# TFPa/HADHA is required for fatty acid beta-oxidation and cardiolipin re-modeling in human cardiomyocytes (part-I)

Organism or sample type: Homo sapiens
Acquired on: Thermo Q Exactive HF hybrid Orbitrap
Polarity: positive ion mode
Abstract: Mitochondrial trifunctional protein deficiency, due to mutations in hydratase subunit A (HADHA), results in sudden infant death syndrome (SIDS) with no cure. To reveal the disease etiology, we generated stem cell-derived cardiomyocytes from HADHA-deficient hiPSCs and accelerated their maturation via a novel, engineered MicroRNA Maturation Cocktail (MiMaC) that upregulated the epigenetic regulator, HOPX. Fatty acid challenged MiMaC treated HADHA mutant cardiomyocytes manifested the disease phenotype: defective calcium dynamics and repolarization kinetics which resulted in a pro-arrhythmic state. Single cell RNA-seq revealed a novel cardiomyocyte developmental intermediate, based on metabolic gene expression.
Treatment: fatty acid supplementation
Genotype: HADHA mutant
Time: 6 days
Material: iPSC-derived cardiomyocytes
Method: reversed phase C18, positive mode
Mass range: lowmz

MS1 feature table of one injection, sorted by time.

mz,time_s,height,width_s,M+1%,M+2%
575.5033,260,8.2e5,4,48,-
852.5587,260,7.0e5,5,52,-
445.3672,260,4.4e5,3,-,-
774.5670,260,3.7e5,4,56,-
930.6041,260,3.7e5,4,56,-
835.5327,260,3.3e5,4,41,-
228.1048,260,3.3e5,25,-,-
857.5150,260,2.9e5,5,42,-
788.5584,260,2.8e5,3,44,-
279.1769,260,1.8e5,22,-,-
614.4085,260,1.8e5,4,-,-
131.1623,261,1.9e6,9,-,-
300.1444,261,5.5e5,25,-,-
840.5741,261,3.7e5,4,68,-
152.0472,261,3.1e5,24,-,-
716.5221,261,1.7e5,2,21,-
721.5856,261,1.2e6,3,43,13
845.5301,261,2.5e5,3,55,-
742.5378,261,2.3e5,3,-,-
419.3155,261,2.1e5,5,-,-
182.6363,261,1.7e5,3,-,-
930.5163,262,4.2e5,5,-,-
464.4098,262,2.6e5,3,-,-
182.6311,262,2.3e5,3,-,-
784.5130,262,1.8e5,5,-,-
830.5695,262,1.8e6,4,55,17
752.5200,262,1.1e6,5,47,-
747.6014,262,7.6e5,3,48,13
200.0736,262,5.1e5,24,-,-
492.4404,262,2.9e5,5,30,-
928.5913,262,2.5e5,4,73,-
651.5351,262,2.2e5,4,-,-
279.1451,262,2.0e5,13,-,-
823.5435,262,1.8e5,3,-,-
716.2292,263,5.0e5,3,60,43
559.5199,263,3.6e5,4,43,-
561.5356,263,2.1e5,3,20,-
214.1052,263,3.3e5,10,-,-
214.0775,263,9.7e5,53,-,-
405.3726,263,3.9e5,5,-,-
363.2891,263,3.6e5,5,33,-
323.1965,263,2.7e5,21,-,-
138.0913,263,2.1e5,16,-,-
933.5456,263,1.7e5,4,25,-
816.5749,264,5.2e5,6,62,-
799.5485,264,2.7e5,5,53,-
317.1148,264,2.6e5,22,-,-
259.1473,264,2.6e5,7,-,-
196.1591,264,1.9e5,10,-,-
436.3418,264,1.7e6,22,-,-
413.2660,264,1.3e6,14,-,-
878.5748,264,8.6e5,3,49,16
601.5190,264,8.6e5,3,34,-
883.5301,264,5.0e5,3,60,-
821.5305,264,3.3e5,5,56,-
861.5477,264,3.2e5,3,46,-
905.5127,264,2.4e5,3,66,-
843.5118,264,1.9e5,3,-,-
213.2307,264,1.8e5,4,-,-
196.1795,264,1.8e5,4,-,-
225.2092,264,1.7e5,7,-,-
856.5852,265,7.6e5,3,60,16
810.5277,265,3.4e5,4,59,-
760.5122,265,1.9e5,4,62,-
130.1647,265,1.9e5,3,-,-
214.1015,265,8.2e5,18,-,-
531.4076,265,1.8e5,3,-,-
712.4915,265,1.6e5,3,26,-
214.0799,266,1.1e6,22,-,-
371.2403,266,2.1e5,13,-,-
211.1935,266,2.0e5,18,-,-
226.9513,266,1.8e5,6,-,-
692.5224,266,3.1e5,4,51,-
216.9227,266,1.6e5,8,-,-
481.4728,267,8.0e5,3,38,-
338.2326,267,2.8e5,22,-,-
214.0706,267,2.3e5,14,-,-
214.9531,267,2.0e5,4,-,-
279.1409,267,1.9e5,22,-,-
741.5519,267,8.6e5,3,45,-
568.5775,267,1.9e5,3,27,-
836.5415,267,1.8e5,3,49,-
664.5275,268,1.5e6,4,45,10
860.4938,268,5.0e5,4,63,49
198.1766,268,2.6e5,6,-,-
819.5132,268,2.1e5,3,32,-
195.1348,268,5.1e5,3,-,-
870.5247,268,2.7e5,4,62,-
887.5129,268,2.2e5,4,-,-
818.5090,268,2.1e5,3,-,-
784.5662,268,1.9e5,3,-,-
824.5910,268,1.7e5,3,-,-
214.1052,269,3.8e5,8,-,-
195.1405,269,3.0e5,3,-,-
803.0375,269,2.6e5,3,43,-
195.3856,269,2.2e5,3,-,-
879.5782,269,2.1e5,5,-,-
164.1362,269,3.5e5,127,-,-
121.0284,269,2.1e5,21,-,-
746.5113,269,2.1e5,3,66,-
